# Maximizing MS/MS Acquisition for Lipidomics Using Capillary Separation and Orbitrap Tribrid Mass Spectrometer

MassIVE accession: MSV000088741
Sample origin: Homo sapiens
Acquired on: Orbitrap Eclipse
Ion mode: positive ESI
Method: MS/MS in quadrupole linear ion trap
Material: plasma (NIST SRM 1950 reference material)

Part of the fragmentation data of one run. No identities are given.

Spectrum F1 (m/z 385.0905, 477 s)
| m/z | rel. int. |
|---|---|
| 72.990 | 17 |
| 80.971 | 24 |
| 82.989 | 9 |
| 91.037 | 18 |
| 98.916 | 13 |
| 102.119 | 69 |
| 123.093 | 29 |
| 149.046 | 19 |
| 167.026 | 19 |
| 184.198 | 22 |
| 191.083 | 34 |
| 193.118 | 12 |
| 202.168 | 20 |
| 221.097 | 42 |
| 225.079 | 100 |
| 226.997 | 19 |
| 234.101 | 12 |
| 239.080 | 42 |
| 245.051 | 7 |
| 249.000 | 52 |
| 254.054 | 12 |
| 268.970 | 9 |
| 284.137 | 13 |
| 284.978 | 24 |
| 295.112 | 18 |
| 298.994 | 25 |
| 334.822 | 27 |
| 335.347 | 12 |

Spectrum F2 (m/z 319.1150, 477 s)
| m/z | rel. int. |
|---|---|
| 80.982 | 100 |
| 82.966 | 30 |
| 97.018 | 41 |
| 99.027 | 60 |
| 102.054 | 92 |
| 113.045 | 67 |
| 120.916 | 67 |
| 122.064 | 43 |
| 122.833 | 37 |
| 123.156 | 64 |
| 134.044 | 28 |
| 142.984 | 67 |
| 145.009 | 56 |
| 155.859 | 42 |
| 175.932 | 28 |
| 179.076 | 33 |
| 182.166 | 48 |
| 184.030 | 49 |
| 187.933 | 34 |
| 191.965 | 38 |
| 194.049 | 40 |
| 202.065 | 93 |
| 204.083 | 67 |
| 224.965 | 35 |
| 226.093 | 38 |
| 259.972 | 32 |
| 261.820 | 60 |
| 302.300 | 35 |

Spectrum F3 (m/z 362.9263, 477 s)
| m/z | rel. int. |
|---|---|
| 56.967 | 2 |
| 57.977 | 1 |
| 64.999 | 1 |
| 80.986 | 3 |
| 82.994 | 2 |
| 90.968 | 100 |
| 99.000 | 1 |
| 102.095 | 3 |
| 121.027 | 2 |
| 123.041 | 2 |
| 134.943 | 2 |
| 149.004 | 3 |
| 158.851 | 57 |
| 189.022 | 1 |
| 202.096 | 2 |
| 226.964 | 11 |
| 234.876 | 1 |
| 244.993 | 3 |
| 246.967 | 2 |
| 256.878 | 1 |
| 269.078 | 1 |
| 294.972 | 2 |
| 302.909 | 4 |
| 304.823 | 4 |
| 305.245 | 2 |
| 312.962 | 1 |
| 322.965 | 1 |
| 327.224 | 1 |

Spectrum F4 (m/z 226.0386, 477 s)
| m/z | rel. int. |
|---|---|
| 54.944 | 96 |
| 56.904 | 5 |
| 62.903 | 3 |
| 69.026 | 3 |
| 79.022 | 13 |
| 81.111 | 39 |
| 83.029 | 3 |
| 85.066 | 2 |
| 92.975 | 2 |
| 95.031 | 3 |
| 97.099 | 3 |
| 99.036 | 4 |
| 101.029 | 2 |
| 105.035 | 100 |
| 109.083 | 3 |
| 116.979 | 9 |
| 120.994 | 2 |
| 122.980 | 3 |
| 135.076 | 2 |
| 147.010 | 6 |
| 155.012 | 2 |
| 161.049 | 2 |
| 164.830 | 2 |
| 169.055 | 3 |
| 179.009 | 2 |
| 197.128 | 3 |
| 207.131 | 3 |
| 209.000 | 2 |

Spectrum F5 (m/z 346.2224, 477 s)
| m/z | rel. int. |
|---|---|
| 62.040 | 8 |
| 80.916 | 49 |
| 82.964 | 15 |
| 84.012 | 8 |
| 88.021 | 9 |
| 91.037 | 28 |
| 102.120 | 100 |
| 103.110 | 37 |
| 123.133 | 31 |
| 124.091 | 28 |
| 135.029 | 11 |
| 142.937 | 30 |
| 144.992 | 11 |
| 158.938 | 13 |
| 189.005 | 9 |
| 202.010 | 9 |
| 206.013 | 13 |
| 207.034 | 8 |
| 210.898 | 13 |
| 224.053 | 48 |
| 231.034 | 16 |
| 246.152 | 32 |
| 247.140 | 65 |
| 279.027 | 17 |
| 287.140 | 13 |
| 288.822 | 12 |
| 289.217 | 11 |
| 329.165 | 16 |

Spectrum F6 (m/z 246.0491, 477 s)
| m/z | rel. int. |
|---|---|
| 54.917 | 14 |
| 57.973 | 8 |
| 61.992 | 21 |
| 68.963 | 25 |
| 73.056 | 28 |
| 81.013 | 14 |
| 83.106 | 8 |
| 84.120 | 50 |
| 85.109 | 23 |
| 86.055 | 7 |
| 98.989 | 60 |
| 100.970 | 45 |
| 102.028 | 100 |
| 106.052 | 14 |
| 115.011 | 46 |
| 119.914 | 19 |
| 123.118 | 18 |
| 145.051 | 20 |
| 145.985 | 35 |
| 161.963 | 19 |
| 164.117 | 49 |
| 189.100 | 32 |
| 190.029 | 9 |
| 202.064 | 10 |
| 203.109 | 7 |
| 204.039 | 36 |
| 218.081 | 8 |
| 228.136 | 9 |

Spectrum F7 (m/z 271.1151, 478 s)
| m/z | rel. int. |
|---|---|
| 57.045 | 3 |
| 58.009 | 2 |
| 62.963 | 3 |
| 80.973 | 14 |
| 82.909 | 8 |
| 88.031 | 3 |
| 88.961 | 3 |
| 90.899 | 4 |
| 96.981 | 2 |
| 101.017 | 2 |
| 102.101 | 3 |
| 104.943 | 46 |
| 116.973 | 11 |
| 123.059 | 8 |
| 135.013 | 100 |
| 137.036 | 2 |
| 142.071 | 3 |
| 144.892 | 10 |
| 164.899 | 4 |
| 197.097 | 6 |
| 202.065 | 5 |
| 203.006 | 9 |
| 213.010 | 6 |
| 220.987 | 5 |
| 225.074 | 3 |
| 228.960 | 3 |
| 242.989 | 8 |
| 253.296 | 3 |

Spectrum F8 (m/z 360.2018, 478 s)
| m/z | rel. int. |
|---|---|
| 54.909 | 3 |
| 61.928 | 5 |
| 81.004 | 13 |
| 84.059 | 10 |
| 85.100 | 6 |
| 90.972 | 3 |
| 99.052 | 17 |
| 100.062 | 5 |
| 101.094 | 5 |
| 102.057 | 100 |
| 104.981 | 4 |
| 119.990 | 3 |
| 123.099 | 30 |
| 142.072 | 10 |
| 146.067 | 6 |
| 158.973 | 32 |
| 159.901 | 3 |
| 161.927 | 4 |
| 163.012 | 11 |
| 163.988 | 9 |
| 176.070 | 21 |
| 184.115 | 7 |
| 216.027 | 41 |
| 218.992 | 5 |
| 220.132 | 8 |
| 223.934 | 4 |
| 260.056 | 18 |
| 342.005 | 3 |

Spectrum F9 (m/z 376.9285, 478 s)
| m/z | rel. int. |
|---|---|
| 64.903 | 5 |
| 81.022 | 100 |
| 82.925 | 11 |
| 91.001 | 37 |
| 102.117 | 4 |
| 105.029 | 49 |
| 123.106 | 9 |
| 134.998 | 38 |
| 140.933 | 6 |
| 143.082 | 6 |
| 158.840 | 18 |
| 172.990 | 22 |
| 190.992 | 17 |
| 193.170 | 8 |
| 196.964 | 8 |
| 202.123 | 6 |
| 203.166 | 8 |
| 222.842 | 6 |
| 240.910 | 30 |
| 248.853 | 6 |
| 249.189 | 7 |
| 250.909 | 7 |
| 258.908 | 10 |
| 280.970 | 11 |
| 298.980 | 6 |
| 309.016 | 10 |
| 317.046 | 5 |
| 336.855 | 5 |

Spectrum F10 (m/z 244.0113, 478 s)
| m/z | rel. int. |
|---|---|
| 54.916 | 74 |
| 57.008 | 23 |
| 58.058 | 10 |
| 61.987 | 18 |
| 68.993 | 11 |
| 73.033 | 21 |
| 81.039 | 27 |
| 83.067 | 87 |
| 85.018 | 75 |
| 86.976 | 53 |
| 101.086 | 17 |
| 102.087 | 100 |
| 103.049 | 51 |
| 104.014 | 44 |
| 107.989 | 16 |
| 112.030 | 11 |
| 123.050 | 39 |
| 123.998 | 11 |
| 144.007 | 98 |
| 145.094 | 12 |
| 159.951 | 21 |
| 164.020 | 42 |
| 170.110 | 13 |
| 176.097 | 12 |
| 201.907 | 13 |
| 203.129 | 13 |
| 216.094 | 15 |
| 226.084 | 27 |

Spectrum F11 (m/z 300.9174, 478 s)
| m/z | rel. int. |
|---|---|
| 56.951 | 22 |
| 81.038 | 40 |
| 82.911 | 20 |
| 86.058 | 100 |
| 87.006 | 48 |
| 91.011 | 15 |
| 96.976 | 24 |
| 99.008 | 21 |
| 102.107 | 46 |
| 103.102 | 19 |
| 105.053 | 70 |
| 123.090 | 70 |
| 124.085 | 36 |
| 126.124 | 15 |
| 143.100 | 49 |
| 159.005 | 19 |
| 175.014 | 19 |
| 202.025 | 26 |
| 203.131 | 17 |
| 214.984 | 21 |
| 216.151 | 68 |
| 217.132 | 18 |
| 222.993 | 27 |
| 232.977 | 25 |
| 240.924 | 17 |
| 242.056 | 52 |
| 242.916 | 61 |
| 283.045 | 24 |

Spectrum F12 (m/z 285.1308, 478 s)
| m/z | rel. int. |
|---|---|
| 54.972 | 3 |
| 57.007 | 3 |
| 62.887 | 4 |
| 64.895 | 2 |
| 67.028 | 2 |
| 71.063 | 2 |
| 80.953 | 100 |
| 82.947 | 3 |
| 85.053 | 2 |
| 88.003 | 5 |
| 91.006 | 31 |
| 97.029 | 2 |
| 99.022 | 6 |
| 123.147 | 7 |
| 135.067 | 3 |
| 142.011 | 7 |
| 143.058 | 6 |
| 144.035 | 7 |
| 145.020 | 2 |
| 148.996 | 13 |
| 158.917 | 5 |
| 159.864 | 2 |
| 202.113 | 3 |
| 216.996 | 6 |
| 227.022 | 2 |
| 267.128 | 2 |
| 268.793 | 3 |
| 270.957 | 2 |

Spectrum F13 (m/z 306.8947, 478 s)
| m/z | rel. int. |
|---|---|
| 80.905 | 37 |
| 83.072 | 14 |
| 90.997 | 100 |
| 99.039 | 13 |
| 102.119 | 9 |
| 121.010 | 43 |
| 123.071 | 13 |
| 134.974 | 15 |
| 141.162 | 9 |
| 142.972 | 8 |
| 145.019 | 10 |
| 164.054 | 23 |
| 165.040 | 13 |
| 166.047 | 21 |
| 168.961 | 16 |
| 170.950 | 86 |
| 186.943 | 13 |
| 189.028 | 14 |
| 190.983 | 76 |
| 206.846 | 9 |
| 208.937 | 9 |
| 213.008 | 16 |
| 219.100 | 10 |
| 238.871 | 15 |
| 247.044 | 16 |
| 249.088 | 97 |
| 264.905 | 9 |
| 289.004 | 18 |

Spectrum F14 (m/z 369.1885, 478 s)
| m/z | rel. int. |
|---|---|
| 73.039 | 8 |
| 81.016 | 3 |
| 82.955 | 3 |
| 91.008 | 8 |
| 96.947 | 6 |
| 105.030 | 11 |
| 123.069 | 6 |
| 149.064 | 87 |
| 167.014 | 77 |
| 172.914 | 3 |
| 175.012 | 6 |
| 188.947 | 3 |
| 190.980 | 4 |
| 225.000 | 8 |
| 230.967 | 6 |
| 233.058 | 16 |
| 237.046 | 4 |
| 242.901 | 7 |
| 250.842 | 3 |
| 271.018 | 5 |
| 281.079 | 22 |
| 282.926 | 6 |
| 288.910 | 4 |
| 299.056 | 100 |
| 300.809 | 7 |
| 310.886 | 3 |
| 327.080 | 25 |
| 351.053 | 3 |

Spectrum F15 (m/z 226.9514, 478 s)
| m/z | rel. int. |
|---|---|
| 55.039 | 9 |
| 56.958 | 4 |
| 67.058 | 3 |
| 69.099 | 20 |
| 70.080 | 5 |
| 73.030 | 4 |
| 80.910 | 7 |
| 82.984 | 8 |
| 84.978 | 4 |
| 88.018 | 13 |
| 90.938 | 9 |
| 93.031 | 5 |
| 95.046 | 3 |
| 100.136 | 100 |
| 100.964 | 4 |
| 102.036 | 3 |
| 105.102 | 3 |
| 108.007 | 5 |
| 109.123 | 4 |
| 114.079 | 15 |
| 115.047 | 11 |
| 123.131 | 5 |
| 141.946 | 5 |
| 150.993 | 8 |
| 155.077 | 3 |
| 160.954 | 3 |
| 169.078 | 3 |
| 211.086 | 3 |

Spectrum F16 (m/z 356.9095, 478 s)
| m/z | rel. int. |
|---|---|
| 72.960 | 7 |
| 80.976 | 48 |
| 82.904 | 10 |
| 84.082 | 8 |
| 90.930 | 100 |
| 104.979 | 25 |
| 115.045 | 7 |
| 123.127 | 36 |
| 143.064 | 55 |
| 155.986 | 9 |
| 158.973 | 25 |
| 162.960 | 11 |
| 184.140 | 8 |
| 202.157 | 28 |
| 216.142 | 55 |
| 220.967 | 82 |
| 230.945 | 18 |
| 240.881 | 18 |
| 250.170 | 24 |
| 270.990 | 8 |
| 280.856 | 10 |
| 286.978 | 14 |
| 288.932 | 28 |
| 296.874 | 9 |
| 298.991 | 28 |
| 302.803 | 7 |
| 324.290 | 6 |
| 339.164 | 6 |

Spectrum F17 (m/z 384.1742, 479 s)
| m/z | rel. int. |
|---|---|
| 59.007 | 10 |
| 102.123 | 4 |
| 123.160 | 6 |
| 158.031 | 8 |
| 163.973 | 4 |
| 184.187 | 4 |
| 200.017 | 4 |
| 202.149 | 6 |
| 202.979 | 12 |
| 204.117 | 19 |
| 209.999 | 5 |
| 212.923 | 2 |
| 221.108 | 3 |
| 241.934 | 5 |
| 242.722 | 3 |
| 243.123 | 3 |
| 247.754 | 2 |
| 248.069 | 3 |
| 253.024 | 100 |
| 253.832 | 3 |
| 260.917 | 3 |
| 263.136 | 2 |
| 267.801 | 2 |
| 279.133 | 15 |
| 316.119 | 2 |
| 323.729 | 2 |
| 325.952 | 3 |
| 366.045 | 3 |

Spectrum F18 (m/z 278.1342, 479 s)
| m/z | rel. int. |
|---|---|
| 57.038 | 9 |
| 57.989 | 22 |
| 59.996 | 8 |
| 81.009 | 20 |
| 82.896 | 5 |
| 90.955 | 5 |
| 99.026 | 8 |
| 115.121 | 13 |
| 123.142 | 24 |
| 126.161 | 6 |
| 140.042 | 6 |
| 141.979 | 11 |
| 158.904 | 6 |
| 159.976 | 5 |
| 162.043 | 17 |
| 164.095 | 8 |
| 171.037 | 11 |
| 202.052 | 13 |
| 204.074 | 92 |
| 206.011 | 38 |
| 210.017 | 20 |
| 216.081 | 10 |
| 219.963 | 5 |
| 222.016 | 100 |
| 232.155 | 5 |
| 236.128 | 19 |
| 257.983 | 12 |
| 260.012 | 8 |

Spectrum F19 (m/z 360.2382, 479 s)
| m/z | rel. int. |
|---|---|
| 54.958 | 3 |
| 61.956 | 4 |
| 72.968 | 6 |
| 80.971 | 8 |
| 82.991 | 3 |
| 84.070 | 8 |
| 88.088 | 4 |
| 99.078 | 13 |
| 100.126 | 6 |
| 101.017 | 5 |
| 102.033 | 100 |
| 114.997 | 6 |
| 128.113 | 3 |
| 129.076 | 4 |
| 142.036 | 7 |
| 146.052 | 10 |
| 159.002 | 33 |
| 163.079 | 10 |
| 164.048 | 7 |
| 176.034 | 23 |
| 184.107 | 6 |
| 203.124 | 3 |
| 216.132 | 49 |
| 220.280 | 4 |
| 260.100 | 24 |
| 292.167 | 3 |
| 301.994 | 3 |
| 342.041 | 4 |

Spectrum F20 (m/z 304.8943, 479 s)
| m/z | rel. int. |
|---|---|
| 57.013 | 2 |
| 57.985 | 1 |
| 81.041 | 8 |
| 82.970 | 2 |
| 84.018 | 3 |
| 84.974 | 1 |
| 90.986 | 11 |
| 95.023 | 1 |
| 102.038 | 9 |
| 123.048 | 7 |
| 134.926 | 3 |
| 143.031 | 5 |
| 145.137 | 5 |
| 164.051 | 100 |
| 168.946 | 2 |
| 177.052 | 1 |
| 183.946 | 2 |
| 188.927 | 2 |
| 193.138 | 3 |
| 198.797 | 1 |
| 202.083 | 7 |
| 226.955 | 1 |
| 237.042 | 1 |
| 244.981 | 6 |
| 246.216 | 1 |
| 246.898 | 6 |
| 265.167 | 1 |
| 287.034 | 1 |

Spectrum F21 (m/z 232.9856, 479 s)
| m/z | rel. int. |
|---|---|
| 54.905 | 16 |
| 56.987 | 34 |
| 58.970 | 16 |
| 62.913 | 16 |
| 69.060 | 15 |
| 80.952 | 25 |
| 82.922 | 36 |
| 84.918 | 9 |
| 96.917 | 100 |
| 104.990 | 83 |
| 109.109 | 14 |
| 117.051 | 9 |
| 121.033 | 10 |
| 131.094 | 14 |
| 133.118 | 17 |
| 144.919 | 16 |
| 148.943 | 10 |
| 152.951 | 29 |
| 158.905 | 18 |
| 161.074 | 10 |
| 163.085 | 16 |
| 173.133 | 31 |
| 174.973 | 28 |
| 176.907 | 32 |
| 186.972 | 10 |
| 191.044 | 9 |
| 205.018 | 17 |
| 215.067 | 49 |

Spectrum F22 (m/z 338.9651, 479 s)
| m/z | rel. int. |
|---|---|
| 64.891 | 5 |
| 80.996 | 39 |
| 82.990 | 26 |
| 90.933 | 44 |
| 104.992 | 35 |
| 123.036 | 5 |
| 135.043 | 100 |
| 142.906 | 9 |
| 144.951 | 18 |
| 158.867 | 27 |
| 162.958 | 7 |
| 172.875 | 28 |
| 185.094 | 7 |
| 203.006 | 90 |
| 212.949 | 7 |
| 218.992 | 5 |
| 220.866 | 18 |
| 223.034 | 11 |
| 224.774 | 8 |
| 242.893 | 19 |
| 245.003 | 8 |
| 270.973 | 44 |
| 278.920 | 10 |
| 281.066 | 6 |
| 292.710 | 6 |
| 293.123 | 5 |
| 310.914 | 5 |
| 321.167 | 5 |

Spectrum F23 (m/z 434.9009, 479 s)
| m/z | rel. int. |
|---|---|
| 80.968 | 63 |
| 82.928 | 15 |
| 90.980 | 21 |
| 99.026 | 26 |
| 102.085 | 65 |
| 104.983 | 28 |
| 123.100 | 55 |
| 134.984 | 22 |
| 158.944 | 11 |
| 172.972 | 19 |
| 184.054 | 24 |
| 191.028 | 13 |
| 193.046 | 12 |
| 202.119 | 100 |
| 216.914 | 18 |
| 230.931 | 31 |
| 234.147 | 22 |
| 240.926 | 35 |
| 249.001 | 18 |
| 284.166 | 25 |
| 284.723 | 38 |
| 298.854 | 27 |
| 309.051 | 11 |
| 334.717 | 76 |
| 335.233 | 15 |
| 376.943 | 18 |
| 384.813 | 19 |
| 385.339 | 15 |

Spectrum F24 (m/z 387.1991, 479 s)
| m/z | rel. int. |
|---|---|
| 72.955 | 7 |
| 80.935 | 35 |
| 90.968 | 12 |
| 123.047 | 25 |
| 135.056 | 70 |
| 142.976 | 23 |
| 148.986 | 21 |
| 161.908 | 9 |
| 182.961 | 16 |
| 190.960 | 29 |
| 193.093 | 10 |
| 197.103 | 13 |
| 223.007 | 10 |
| 225.028 | 27 |
| 226.062 | 15 |
| 227.028 | 36 |
| 239.002 | 8 |
| 241.068 | 14 |
| 246.028 | 16 |
| 250.989 | 22 |
| 255.115 | 27 |
| 265.244 | 8 |
| 266.894 | 14 |
| 270.814 | 7 |
| 271.135 | 8 |
| 300.972 | 10 |
| 329.009 | 24 |
| 387.196 | 100 |

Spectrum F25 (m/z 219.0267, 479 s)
| m/z | rel. int. |
|---|---|
| 77.059 | 17 |
| 82.932 | 15 |
| 90.994 | 4 |
| 95.026 | 100 |
| 105.078 | 15 |
| 140.988 | 34 |
| 159.011 | 1 |
| 161.098 | 1 |
| 177.010 | 1 |
| 201.084 | 1 |

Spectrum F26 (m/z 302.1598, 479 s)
| m/z | rel. int. |
|---|---|
| 54.909 | 3 |
| 56.982 | 3 |
| 57.990 | 12 |
| 62.011 | 8 |
| 81.010 | 10 |
| 84.084 | 3 |
| 85.037 | 3 |
| 86.121 | 7 |
| 87.058 | 2 |
| 95.064 | 2 |
| 99.043 | 28 |
| 101.022 | 2 |
| 102.082 | 100 |
| 123.091 | 42 |
| 128.091 | 6 |
| 140.120 | 2 |
| 141.039 | 2 |
| 145.059 | 6 |
| 162.040 | 10 |
| 170.091 | 7 |
| 176.055 | 11 |
| 179.064 | 3 |
| 202.080 | 27 |
| 213.003 | 5 |
| 216.133 | 3 |
| 242.069 | 2 |
| 242.889 | 2 |
| 243.994 | 2 |

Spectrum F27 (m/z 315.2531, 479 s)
| m/z | rel. int. |
|---|---|
| 54.957 | 15 |
| 57.047 | 16 |
| 61.982 | 17 |
| 81.050 | 40 |
| 84.045 | 14 |
| 85.024 | 12 |
| 91.064 | 16 |
| 92.029 | 11 |
| 98.952 | 11 |
| 102.128 | 100 |
| 123.163 | 66 |
| 134.939 | 29 |
| 139.053 | 16 |
| 143.111 | 19 |
| 144.968 | 19 |
| 149.028 | 18 |
| 184.144 | 14 |
| 189.047 | 16 |
| 193.111 | 51 |
| 202.130 | 48 |
| 203.107 | 19 |
| 215.115 | 12 |
| 226.137 | 23 |
| 241.910 | 13 |
| 246.097 | 41 |
| 255.023 | 13 |
| 265.009 | 10 |
| 302.129 | 12 |

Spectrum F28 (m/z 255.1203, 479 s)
| m/z | rel. int. |
|---|---|
| 54.900 | 6 |
| 56.956 | 17 |
| 68.993 | 9 |
| 70.985 | 4 |
| 80.942 | 100 |
| 82.998 | 10 |
| 84.963 | 5 |
| 90.970 | 5 |
| 95.114 | 8 |
| 97.063 | 7 |
| 98.911 | 8 |
| 108.975 | 5 |
| 111.076 | 5 |
| 118.977 | 4 |
| 121.068 | 5 |
| 123.122 | 11 |
| 129.040 | 7 |
| 134.983 | 14 |
| 137.087 | 4 |
| 142.003 | 5 |
| 159.045 | 8 |
| 177.011 | 5 |
| 181.078 | 3 |
| 194.924 | 5 |
| 196.962 | 4 |
| 199.252 | 4 |
| 214.956 | 5 |
| 237.165 | 12 |

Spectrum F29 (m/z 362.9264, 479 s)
| m/z | rel. int. |
|---|---|
| 56.988 | 7 |
| 80.928 | 17 |
| 82.993 | 6 |
| 90.933 | 100 |
| 92.033 | 22 |
| 98.975 | 6 |
| 102.076 | 10 |
| 148.840 | 10 |
| 150.017 | 13 |
| 158.940 | 29 |
| 159.940 | 32 |
| 169.904 | 8 |
| 172.029 | 5 |
| 176.161 | 7 |
| 184.145 | 13 |
| 202.115 | 15 |
| 215.900 | 5 |
| 222.780 | 6 |
| 227.097 | 9 |
| 227.954 | 16 |
| 243.930 | 8 |
| 245.888 | 6 |
| 247.935 | 8 |
| 250.761 | 5 |
| 263.989 | 10 |
| 296.138 | 6 |
| 305.983 | 13 |
| 321.895 | 9 |

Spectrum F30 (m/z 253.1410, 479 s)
| m/z | rel. int. |
|---|---|
| 56.988 | 55 |
| 68.950 | 26 |
| 81.048 | 70 |
| 82.920 | 34 |
| 88.910 | 21 |
| 91.010 | 27 |
| 95.066 | 40 |
| 97.056 | 28 |
| 98.990 | 90 |
| 107.046 | 29 |
| 121.022 | 32 |
| 123.058 | 62 |
| 127.016 | 19 |
| 133.069 | 27 |
| 135.000 | 100 |
| 140.989 | 77 |
| 147.013 | 19 |
| 173.007 | 31 |
| 178.934 | 30 |
| 184.935 | 47 |
| 197.050 | 94 |
| 207.062 | 19 |
| 213.170 | 23 |
| 221.085 | 38 |
| 225.097 | 20 |
| 228.910 | 40 |
| 235.087 | 25 |
| 235.995 | 25 |

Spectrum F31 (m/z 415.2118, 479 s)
| m/z | rel. int. |
|---|---|
| 72.946 | 11 |
| 81.017 | 16 |
| 82.874 | 7 |
| 91.002 | 41 |
| 119.088 | 100 |
| 123.125 | 14 |
| 135.019 | 8 |
| 137.108 | 9 |
| 142.967 | 45 |
| 158.928 | 10 |
| 175.083 | 8 |
| 209.013 | 12 |
| 211.021 | 7 |
| 217.088 | 8 |
| 218.882 | 7 |
| 220.857 | 18 |
| 227.049 | 8 |
| 229.018 | 6 |
| 255.065 | 9 |
| 278.939 | 16 |
| 289.029 | 28 |
| 294.997 | 10 |
| 341.085 | 6 |
| 344.952 | 18 |
| 347.141 | 13 |
| 355.102 | 8 |
| 357.105 | 8 |
| 397.130 | 7 |

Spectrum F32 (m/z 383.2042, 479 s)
| m/z | rel. int. |
|---|---|
| 80.941 | 4 |
| 83.023 | 2 |
| 121.037 | 2 |
| 126.092 | 6 |
| 134.965 | 12 |
| 179.105 | 3 |
| 189.127 | 4 |
| 193.004 | 3 |
| 203.031 | 100 |
| 206.928 | 3 |
| 209.013 | 3 |
| 216.021 | 10 |
| 216.958 | 2 |
| 223.137 | 3 |
| 242.036 | 21 |
| 244.769 | 3 |
| 247.039 | 6 |
| 251.160 | 2 |
| 259.997 | 6 |
| 265.079 | 3 |
| 278.965 | 2 |
| 286.947 | 2 |
| 309.179 | 3 |
| 314.994 | 7 |
| 322.979 | 5 |
| 325.219 | 5 |
| 327.020 | 2 |
| 364.801 | 3 |

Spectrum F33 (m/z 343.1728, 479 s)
| m/z | rel. int. |
|---|---|
| 73.045 | 12 |
| 83.044 | 10 |
| 84.109 | 24 |
| 90.923 | 100 |
| 99.041 | 11 |
| 102.095 | 28 |
| 105.022 | 22 |
| 123.124 | 84 |
| 143.082 | 75 |
| 145.060 | 28 |
| 149.032 | 18 |
| 158.994 | 29 |
| 162.985 | 20 |
| 184.140 | 11 |
| 193.081 | 10 |
| 202.044 | 79 |
| 206.920 | 14 |
| 215.062 | 10 |
| 216.069 | 27 |
| 217.010 | 53 |
| 220.084 | 34 |
| 227.030 | 13 |
| 245.064 | 11 |
| 255.079 | 21 |
| 256.761 | 16 |
| 274.923 | 12 |
| 285.107 | 12 |
| 325.118 | 10 |

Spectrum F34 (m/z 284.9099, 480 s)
| m/z | rel. int. |
|---|---|
| 54.929 | 1 |
| 57.016 | 2 |
| 62.958 | 2 |
| 64.919 | 2 |
| 80.982 | 100 |
| 82.975 | 2 |
| 84.011 | 3 |
| 87.991 | 4 |
| 89.010 | 1 |
| 90.976 | 33 |
| 99.106 | 4 |
| 105.036 | 1 |
| 123.032 | 4 |
| 134.974 | 1 |
| 142.047 | 3 |
| 142.994 | 4 |
| 143.992 | 2 |
| 148.981 | 12 |
| 156.903 | 1 |
| 158.948 | 4 |
| 161.001 | 2 |
| 202.034 | 2 |
| 211.144 | 1 |
| 217.024 | 4 |
| 224.988 | 3 |
| 242.959 | 3 |
| 266.919 | 2 |
| 268.895 | 5 |

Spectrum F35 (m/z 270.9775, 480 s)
| m/z | rel. int. |
|---|---|
| 57.023 | 3 |
| 58.012 | 3 |
| 80.954 | 13 |
| 82.997 | 11 |
| 88.041 | 4 |
| 91.033 | 5 |
| 99.094 | 3 |
| 102.066 | 5 |
| 105.032 | 45 |
| 117.002 | 8 |
| 123.065 | 10 |
| 130.042 | 3 |
| 134.949 | 100 |
| 142.131 | 6 |
| 142.925 | 4 |
| 144.969 | 8 |
| 165.031 | 4 |
| 171.068 | 4 |
| 188.952 | 4 |
| 197.063 | 4 |
| 202.088 | 4 |
| 203.092 | 14 |
| 211.100 | 3 |
| 212.979 | 6 |
| 220.982 | 4 |
| 225.131 | 3 |
| 242.956 | 7 |
| 253.160 | 5 |

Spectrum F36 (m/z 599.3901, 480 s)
| m/z | rel. int. |
|---|---|
| 80.997 | 4 |
| 102.084 | 35 |
| 127.982 | 3 |
| 159.029 | 4 |
| 165.899 | 4 |
| 166.200 | 8 |
| 184.132 | 91 |
| 202.140 | 12 |
| 216.118 | 97 |
| 227.052 | 2 |
| 242.163 | 4 |
| 245.032 | 3 |
| 255.105 | 3 |
| 285.151 | 8 |
| 298.199 | 100 |
| 302.129 | 20 |
| 324.142 | 4 |
| 325.096 | 2 |
| 367.317 | 2 |
| 376.849 | 2 |
| 385.353 | 49 |
| 416.143 | 7 |
| 433.213 | 2 |
| 459.283 | 8 |
| 467.366 | 11 |
| 499.291 | 33 |
| 541.320 | 3 |
| 581.260 | 3 |

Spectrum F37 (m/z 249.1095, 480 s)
| m/z | rel. int. |
|---|---|
| 56.991 | 66 |
| 58.965 | 32 |
| 65.035 | 27 |
| 80.972 | 47 |
| 82.874 | 19 |
| 95.060 | 33 |
| 97.018 | 21 |
| 105.015 | 22 |
| 106.058 | 32 |
| 107.022 | 37 |
| 109.073 | 22 |
| 118.015 | 68 |
| 119.043 | 28 |
| 121.007 | 22 |
| 133.015 | 34 |
| 137.094 | 29 |
| 145.090 | 30 |
| 149.097 | 38 |
| 160.081 | 19 |
| 161.081 | 100 |
| 175.174 | 22 |
| 189.020 | 50 |
| 190.875 | 97 |
| 191.178 | 81 |
| 193.058 | 68 |
| 203.029 | 35 |
| 221.096 | 88 |
| 231.082 | 36 |

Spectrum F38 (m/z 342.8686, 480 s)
| m/z | rel. int. |
|---|---|
| 80.897 | 100 |
| 82.931 | 3 |
| 84.078 | 4 |
| 90.950 | 40 |
| 99.014 | 4 |
| 102.112 | 12 |
| 105.078 | 4 |
| 143.108 | 17 |
| 145.048 | 9 |
| 148.872 | 7 |
| 156.059 | 3 |
| 158.953 | 12 |
| 163.069 | 4 |
| 193.125 | 3 |
| 202.146 | 23 |
| 215.053 | 4 |
| 216.136 | 9 |
| 217.027 | 15 |
| 220.092 | 11 |
| 224.872 | 3 |
| 227.130 | 4 |
| 242.971 | 5 |
| 245.066 | 4 |
| 246.184 | 3 |
| 256.987 | 6 |
| 265.029 | 3 |
| 275.037 | 4 |
| 285.008 | 5 |

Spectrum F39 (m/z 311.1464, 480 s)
| m/z | rel. int. |
|---|---|
| 56.932 | 8 |
| 72.938 | 17 |
| 80.935 | 12 |
| 83.043 | 7 |
| 85.063 | 4 |
| 90.962 | 24 |
| 95.016 | 3 |
| 97.018 | 4 |
| 105.022 | 3 |
| 106.993 | 7 |
| 123.017 | 7 |
| 135.025 | 35 |
| 136.989 | 3 |
| 163.028 | 4 |
| 164.966 | 6 |
| 174.957 | 34 |
| 184.897 | 6 |
| 220.989 | 68 |
| 225.016 | 47 |
| 227.058 | 7 |
| 229.078 | 3 |
| 230.908 | 22 |
| 237.105 | 6 |
| 239.052 | 100 |
| 242.862 | 18 |
| 253.049 | 12 |
| 270.821 | 5 |
| 293.105 | 7 |

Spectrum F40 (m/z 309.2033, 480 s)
| m/z | rel. int. |
|---|---|
| 56.978 | 11 |
| 58.936 | 100 |
| 80.981 | 22 |
| 83.096 | 8 |
| 90.922 | 31 |
| 95.117 | 6 |
| 101.136 | 5 |
| 102.083 | 9 |
| 105.021 | 90 |
| 117.128 | 6 |
| 121.052 | 6 |
| 123.064 | 34 |
| 134.995 | 45 |
| 142.969 | 7 |
| 145.029 | 11 |
| 158.876 | 11 |
| 165.018 | 8 |
| 172.906 | 25 |
| 191.052 | 30 |
| 202.108 | 11 |
| 203.029 | 7 |
| 204.966 | 5 |
| 228.106 | 7 |
| 231.000 | 9 |
| 240.904 | 22 |
| 248.983 | 30 |
| 251.043 | 14 |
| 291.091 | 12 |

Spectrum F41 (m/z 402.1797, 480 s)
| m/z | rel. int. |
|---|---|
| 80.964 | 51 |
| 82.933 | 24 |
| 91.007 | 27 |
| 99.055 | 100 |
| 100.074 | 38 |
| 123.108 | 33 |
| 140.927 | 19 |
| 149.073 | 30 |
| 171.108 | 29 |
| 185.020 | 16 |
| 197.103 | 26 |
| 216.960 | 24 |
| 218.928 | 15 |
| 221.027 | 32 |
| 222.084 | 30 |
| 225.055 | 56 |
| 225.994 | 59 |
| 239.066 | 27 |
| 240.025 | 39 |
| 266.992 | 42 |
| 271.015 | 15 |
| 286.923 | 17 |
| 296.069 | 49 |
| 300.068 | 22 |
| 314.171 | 26 |
| 335.013 | 27 |
| 343.116 | 28 |
| 344.956 | 15 |

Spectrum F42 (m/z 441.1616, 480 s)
| m/z | rel. int. |
|---|---|
| 57.979 | 8 |
| 80.956 | 37 |
| 90.992 | 20 |
| 99.023 | 100 |
| 102.142 | 35 |
| 119.127 | 6 |
| 121.009 | 8 |
| 123.053 | 19 |
| 135.022 | 17 |
| 140.063 | 22 |
| 158.949 | 10 |
| 184.122 | 14 |
| 237.080 | 11 |
| 246.991 | 8 |
| 256.912 | 8 |
| 266.971 | 7 |
| 268.996 | 8 |
| 287.066 | 6 |
| 301.084 | 7 |
| 302.138 | 7 |
| 304.969 | 15 |
| 315.097 | 20 |
| 323.027 | 13 |
| 341.165 | 24 |
| 345.098 | 9 |
| 352.120 | 32 |
| 383.157 | 11 |
| 423.316 | 6 |

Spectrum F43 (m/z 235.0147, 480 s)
| m/z | rel. int. |
|---|---|
| 57.006 | 100 |
| 61.953 | 3 |
| 62.944 | 4 |
| 69.070 | 5 |
| 81.053 | 10 |
| 85.077 | 3 |
| 86.039 | 27 |
| 90.873 | 5 |
| 94.991 | 9 |
| 98.927 | 8 |
| 101.140 | 6 |
| 102.025 | 24 |
| 105.054 | 4 |
| 109.094 | 5 |
| 112.047 | 4 |
| 119.088 | 3 |
| 123.147 | 23 |
| 133.062 | 6 |
| 147.031 | 5 |
| 161.000 | 3 |
| 165.015 | 6 |
| 175.120 | 5 |
| 177.027 | 8 |
| 179.116 | 92 |
| 189.068 | 5 |
| 217.164 | 10 |
| 217.999 | 4 |
| 219.048 | 4 |

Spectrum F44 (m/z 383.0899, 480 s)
| m/z | rel. int. |
|---|---|
| 80.870 | 17 |
| 82.919 | 5 |
| 121.014 | 4 |
| 123.019 | 3 |
| 126.157 | 5 |
| 135.052 | 16 |
| 140.934 | 3 |
| 175.040 | 3 |
| 188.962 | 7 |
| 198.902 | 3 |
| 203.016 | 100 |
| 206.960 | 6 |
| 209.098 | 4 |
| 216.092 | 9 |
| 241.010 | 3 |
| 242.066 | 24 |
| 245.069 | 4 |
| 247.020 | 9 |
| 256.876 | 4 |
| 259.870 | 5 |
| 265.054 | 3 |
| 266.871 | 3 |
| 288.837 | 3 |
| 315.002 | 4 |
| 322.746 | 3 |
| 323.172 | 3 |
| 325.013 | 7 |
| 342.892 | 9 |

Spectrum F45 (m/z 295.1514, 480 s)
| m/z | rel. int. |
|---|---|
| 57.007 | 5 |
| 64.939 | 3 |
| 73.046 | 14 |
| 80.975 | 10 |
| 83.028 | 2 |
| 84.090 | 5 |
| 85.093 | 3 |
| 90.968 | 100 |
| 95.060 | 3 |
| 99.070 | 3 |
| 102.136 | 12 |
| 115.098 | 2 |
| 123.149 | 15 |
| 130.990 | 2 |
| 143.096 | 10 |
| 145.047 | 4 |
| 158.925 | 28 |
| 184.086 | 2 |
| 193.220 | 3 |
| 202.071 | 10 |
| 203.069 | 2 |
| 216.119 | 8 |
| 221.127 | 2 |
| 225.032 | 62 |
| 227.038 | 14 |
| 237.058 | 2 |
| 245.054 | 2 |
| 277.197 | 2 |

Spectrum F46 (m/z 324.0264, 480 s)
| m/z | rel. int. |
|---|---|
| 57.040 | 9 |
| 57.959 | 6 |
| 58.997 | 12 |
| 67.029 | 6 |
| 80.935 | 44 |
| 82.980 | 14 |
| 84.014 | 13 |
| 90.951 | 6 |
| 101.072 | 17 |
| 102.053 | 21 |
| 120.017 | 27 |
| 123.157 | 22 |
| 137.936 | 7 |
| 143.079 | 10 |
| 144.971 | 44 |
| 149.878 | 9 |
| 164.049 | 100 |
| 173.928 | 7 |
| 182.945 | 8 |
| 184.032 | 16 |
| 202.030 | 35 |
| 212.102 | 7 |
| 217.938 | 7 |
| 223.950 | 7 |
| 255.794 | 12 |
| 263.982 | 10 |
| 300.294 | 5 |
| 306.763 | 6 |

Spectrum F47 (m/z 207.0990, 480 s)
| m/z | rel. int. |
|---|---|
| 55.005 | 3 |
| 56.926 | 5 |
| 62.996 | 2 |
| 69.048 | 2 |
| 73.074 | 4 |
| 80.927 | 100 |
| 89.107 | 7 |
| 91.030 | 5 |
| 104.994 | 3 |
| 107.113 | 2 |
| 109.098 | 3 |
| 119.095 | 3 |
| 121.097 | 3 |
| 123.027 | 5 |
| 125.052 | 3 |
| 133.106 | 4 |
| 135.022 | 2 |
| 136.986 | 3 |
| 147.024 | 11 |
| 149.030 | 7 |
| 150.987 | 5 |
| 160.991 | 4 |
| 162.922 | 6 |
| 164.025 | 19 |
| 165.010 | 10 |
| 166.034 | 48 |
| 179.088 | 2 |
| 189.133 | 5 |

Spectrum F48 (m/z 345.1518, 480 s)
| m/z | rel. int. |
|---|---|
| 80.925 | 29 |
| 82.901 | 22 |
| 90.917 | 18 |
| 102.038 | 8 |
| 123.092 | 7 |
| 134.936 | 2 |
| 137.010 | 2 |
| 140.982 | 7 |
| 158.861 | 4 |
| 162.968 | 3 |
| 188.968 | 7 |
| 197.028 | 4 |
| 203.052 | 4 |
| 204.041 | 27 |
| 208.928 | 3 |
| 216.978 | 3 |
| 219.115 | 5 |
| 222.075 | 100 |
| 224.822 | 2 |
| 227.064 | 3 |
| 240.885 | 2 |
| 243.080 | 2 |
| 245.108 | 2 |
| 258.848 | 2 |
| 277.194 | 2 |
| 284.977 | 3 |
| 286.987 | 9 |
| 327.180 | 4 |

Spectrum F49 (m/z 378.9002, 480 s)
| m/z | rel. int. |
|---|---|
| 82.970 | 100 |
| 90.936 | 16 |
| 102.078 | 16 |
| 106.902 | 29 |
| 123.057 | 50 |
| 134.982 | 82 |
| 143.108 | 67 |
| 158.950 | 24 |
| 174.967 | 47 |
| 184.220 | 31 |
| 190.919 | 21 |
| 193.143 | 23 |
| 198.912 | 24 |
| 202.050 | 42 |
| 202.985 | 35 |
| 216.105 | 32 |
| 230.858 | 34 |
| 242.858 | 56 |
| 250.099 | 27 |
| 259.963 | 14 |
| 260.951 | 26 |
| 262.868 | 15 |
| 272.076 | 30 |
| 310.758 | 27 |
| 311.142 | 27 |
| 319.142 | 15 |
| 320.985 | 49 |
| 328.889 | 15 |

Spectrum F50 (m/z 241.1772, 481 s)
| m/z | rel. int. |
|---|---|
| 54.908 | 9 |
| 56.968 | 14 |
| 60.971 | 5 |
| 64.905 | 4 |
| 68.963 | 11 |
| 80.948 | 9 |
| 83.069 | 9 |
| 85.088 | 5 |
| 88.061 | 5 |
| 90.882 | 25 |
| 95.022 | 7 |
| 97.030 | 5 |
| 100.084 | 11 |
| 104.975 | 100 |
| 107.137 | 4 |
| 109.051 | 4 |
| 111.138 | 8 |
| 121.115 | 10 |
| 123.037 | 5 |
| 135.116 | 4 |
| 140.951 | 4 |
| 142.003 | 9 |
| 159.102 | 4 |
| 181.111 | 5 |
| 185.094 | 5 |
| 199.054 | 8 |
| 222.826 | 9 |
| 223.198 | 8 |

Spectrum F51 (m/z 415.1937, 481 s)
| m/z | rel. int. |
|---|---|
| 73.019 | 13 |
| 80.966 | 42 |
| 83.019 | 12 |
| 90.966 | 67 |
| 104.995 | 10 |
| 119.125 | 100 |
| 123.005 | 17 |
| 142.952 | 51 |
| 144.980 | 7 |
| 158.941 | 21 |
| 175.027 | 8 |
| 196.987 | 7 |
| 209.100 | 18 |
| 211.020 | 13 |
| 218.991 | 7 |
| 220.922 | 56 |
| 223.059 | 8 |
| 227.017 | 13 |
| 231.025 | 8 |
| 234.968 | 7 |
| 278.969 | 30 |
| 283.038 | 9 |
| 288.983 | 37 |
| 300.896 | 9 |
| 344.917 | 28 |
| 346.965 | 12 |
| 355.066 | 9 |
| 357.072 | 13 |
